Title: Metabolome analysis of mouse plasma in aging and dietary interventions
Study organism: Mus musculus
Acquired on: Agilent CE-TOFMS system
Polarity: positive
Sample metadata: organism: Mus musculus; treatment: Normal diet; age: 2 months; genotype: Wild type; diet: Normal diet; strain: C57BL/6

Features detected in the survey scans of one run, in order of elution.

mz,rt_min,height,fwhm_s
165.015,22.33,2.9e3,16
487.358,22.33,2.9e3,48
66.469,22.35,5.4e3,4
107.073,22.35,3.7e3,36
64.020,22.35,2.8e3,24
297.245,22.37,2.7e3,11
93.053,22.38,3.6e3,19
68.023,22.38,3.6e3,7
93.050,22.40,3.9e3,12
87.080,22.40,2.3e3,6
107.069,22.44,3.4e3,6
66.427,22.47,5.7e3,5
66.733,22.47,4.0e3,6
97.211,22.47,2.5e3,5
355.281,22.49,6.4e3,465
66.955,22.49,3.2e3,9
65.874,22.52,1.0e4,6
162.995,22.52,3.8e3,11
87.081,22.52,2.5e3,16
66.029,22.53,8.5e3,5
97.172,22.53,5.4e3,79
83.149,22.53,2.6e3,10
68.022,22.55,4.0e3,6
101.013,22.55,2.5e3,9
129.033,22.60,1.1e4,28
64.017,22.60,2.8e3,13
107.069,22.61,3.1e3,5
116.996,22.63,5.0e3,15
162.995,22.63,3.6e3,17
182.038,22.64,2.6e3,16
65.869,22.65,1.1e4,7
66.455,22.65,5.5e3,7
68.075,22.65,2.6e3,7
66.390,22.67,5.9e3,7
66.936,22.68,3.2e3,7
66.371,22.69,6.0e3,7
116.986,22.70,4.4e3,9
93.050,22.70,3.9e3,8
67.512,22.70,2.2e3,4
385.291,22.71,2.6e3,35
